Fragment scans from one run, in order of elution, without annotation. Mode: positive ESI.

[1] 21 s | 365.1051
84.0821 | 36; 130.0468 | 40; 140.0146 | 36; 142.0885 | 36; 154.0446 | 37; 161.0289 | 65; 170.0427 | 41; 173.0408 | 98; 184.0993 | 44; 188.0915 | 37; 200.0582 | 34; 200.0928 | 88; 203.0518 | 191; 214.0019 | 38; 217.0658 | 241; 218.0665 | 46; 229.0868 | 37; 264.0393 | 36; 291.0945 | 44; 304.1258 | 38; 309.1100 | 50; 345.1324 | 55; 347.0965 | 41; 348.1232 | 64; 365.1048 | 1000

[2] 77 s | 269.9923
84.0815 | 67; 97.0278 | 59; 110.0325 | 73; 114.0550 | 46; 135.0282 | 89; 137.0456 | 165; 152.0565 | 1000; 153.0514 | 70; 157.0584 | 112; 158.9764 | 49; 167.9748 | 99; 198.0025 | 49; 241.9960 | 88

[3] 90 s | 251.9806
110.0356 | 42; 137.0449 | 1000; 138.0473 | 86; 161.9860 | 100; 179.9957 | 147; 198.0051 | 120; 216.0167 | 146; 241.9958 | 150

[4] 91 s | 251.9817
137.0451 | 1000; 138.0482 | 89; 161.9856 | 148; 179.9983 | 119; 198.0072 | 102; 205.9738 | 44; 216.0169 | 196; 223.9840 | 56; 242.0004 | 175

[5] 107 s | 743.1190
105.0690 | 150; 122.0948 | 181; 621.9567 | 46; 622.0289 | 1000; 623.0316 | 159

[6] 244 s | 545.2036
267.1196 | 1000; 268.1232 | 134; 269.1328 | 40; 301.0724 | 851; 302.0754 | 127

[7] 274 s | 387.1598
120.0802 | 58; 134.0960 | 46; 138.0919 | 69; 157.0607 | 59; 180.1012 | 1000; 181.0999 | 121; 261.1344 | 106; 303.1715 | 45; 305.1808 | 46; 339.0317 | 56; 357.0456 | 62; 369.0594 | 74; 370.2107 | 61; 385.2193 | 125

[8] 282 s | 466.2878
84.0828 | 41; 105.0691 | 40; 110.0698 | 531; 111.0731 | 46; 120.0817 | 45; 125.0951 | 55; 156.0758 | 1000; 157.0807 | 61; 180.0995 | 42; 285.1643 | 54; 343.1646 | 89; 344.1723 | 253; 345.1745 | 88; 464.2679 | 47; 466.2885 | 307

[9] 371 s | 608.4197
135.1155 | 101; 147.1154 | 61; 149.1331 | 73; 161.1314 | 161; 175.1485 | 58; 189.1643 | 65; 195.1400 | 92; 207.1331 | 69; 215.1833 | 67; 221.1545 | 67; 275.1991 | 129; 339.2696 | 63; 355.2644 | 128; 357.2796 | 1000; 358.2798 | 271; 359.2811 | 72; 413.2355 | 120; 429.2336 | 57; 431.2466 | 336; 432.2508 | 79; 447.2409 | 430; 448.2466 | 94; 449.2556 | 854; 450.2614 | 290; 451.2654 | 68; 465.2514 | 148; 467.2678 | 147; 605.4346 | 52

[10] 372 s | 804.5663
161.1311 | 54; 180.1015 | 95; 355.2631 | 145; 357.2784 | 643; 358.2817 | 172; 359.2896 | 40; 373.2734 | 92; 411.2506 | 52; 413.2656 | 1000; 414.2681 | 240; 415.2811 | 512; 416.2853 | 104; 431.2477 | 52; 447.2430 | 164; 449.2570 | 168; 450.2595 | 46

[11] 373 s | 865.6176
161.1321 | 53; 177.1631 | 121; 339.2688 | 44; 357.2786 | 1000; 358.2822 | 259; 409.3101 | 86; 427.3207 | 161; 428.3232 | 42; 437.3045 | 71; 455.3156 | 280; 456.3192 | 85; 473.3261 | 370; 474.3302 | 125

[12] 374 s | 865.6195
161.1314 | 55; 177.1630 | 163; 221.1530 | 41; 339.2689 | 45; 357.2785 | 1000; 358.2822 | 263; 409.3092 | 68; 427.3206 | 127; 428.3234 | 43; 437.3041 | 66; 455.3156 | 312; 456.3188 | 98; 473.3255 | 304; 474.3295 | 108

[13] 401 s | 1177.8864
339.2679 | 51; 357.2785 | 1000; 358.2817 | 254; 375.2889 | 181; 376.2925 | 48; 785.5934 | 130; 786.5969 | 71

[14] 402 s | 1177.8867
339.2673 | 48; 357.2784 | 1000; 358.2818 | 253; 375.2892 | 188; 376.2922 | 51; 785.5935 | 135; 786.5961 | 75

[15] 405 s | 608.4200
195.1381 | 41; 247.1701 | 45; 339.2660 | 58; 357.2786 | 1000; 358.2826 | 315; 359.2865 | 55; 413.2378 | 52; 431.2449 | 185; 432.2478 | 43; 447.2423 | 46; 449.2565 | 417; 450.2605 | 143; 467.2677 | 244; 468.2687 | 63

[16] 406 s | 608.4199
195.1395 | 43; 221.1537 | 43; 357.2789 | 1000; 358.2819 | 269; 403.2693 | 42; 412.2725 | 41; 413.2342 | 55; 431.2459 | 184; 432.2482 | 51; 447.2407 | 55; 449.2568 | 393; 450.2611 | 132; 467.2694 | 208; 468.2730 | 47

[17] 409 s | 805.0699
357.2789 | 251; 358.2821 | 61; 415.2816 | 1000; 416.2848 | 202; 433.2919 | 167; 608.4216 | 63; 608.9222 | 44

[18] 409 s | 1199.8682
415.2816 | 1000; 416.2848 | 250; 417.2880 | 40; 433.2919 | 173; 807.5749 | 189; 808.5778 | 96

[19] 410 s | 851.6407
177.1631 | 51; 247.1686 | 42; 339.2680 | 76; 357.2786 | 1000; 358.2820 | 253; 395.3303 | 50; 423.3261 | 72; 441.3371 | 197; 442.3392 | 55; 459.3459 | 62

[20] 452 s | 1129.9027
341.2835 | 134; 359.2938 | 1000; 360.2980 | 235

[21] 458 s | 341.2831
79.0539 | 44; 252.2702 | 204; 264.2691 | 1000; 265.2708 | 293; 266.2726 | 57

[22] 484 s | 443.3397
95.0851 | 54; 107.0853 | 103; 121.1003 | 57; 133.1006 | 57; 135.1175 | 99; 147.1170 | 59; 151.1071 | 61; 177.1624 | 96; 189.1647 | 107; 203.1777 | 75; 443.3339 | 1000

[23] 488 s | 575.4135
573.4266 | 33; 575.4144 | 1000

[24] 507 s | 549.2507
490.2316 | 67; 521.2565 | 88; 531.3077 | 39; 549.2502 | 1000

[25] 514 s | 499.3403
89.0598 | 37; 372.2149 | 99; 373.2214 | 38; 481.3266 | 48; 496.3515 | 79; 497.3533 | 103; 499.3414 | 1000

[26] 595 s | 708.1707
223.0622 | 268; 224.0641 | 263; 225.0474 | 161; 285.0082 | 135; 286.0130 | 163; 287.0092 | 154; 299.0643 | 303; 300.0605 | 192; 301.0562 | 206; 302.0576 | 142; 355.0679 | 298; 356.0694 | 420; 357.0710 | 547; 358.0702 | 378; 359.0340 | 136; 359.0667 | 101; 360.0312 | 264; 361.0240 | 253; 362.0267 | 252; 363.0200 | 94; 374.0976 | 113; 401.2996 | 93; 430.0869 | 146; 432.0940 | 128; 705.4498 | 101; 705.4957 | 95; 706.4701 | 125; 708.1719 | 1000

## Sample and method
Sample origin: Rattus norvegicus
Mass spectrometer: impact
Preparation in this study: Cecal contents weighed and extracted with added solvent in deep-well plate; C18 reversed-phase UHPLC, Bruker maXis Impact, positive mode LC-MS/MS.
Method: C18 reversed-phase UHPLC, positive mode, Bruker maXis Impact
Material: cecal content
Keywords: GNPS, Metabolomics
Accession: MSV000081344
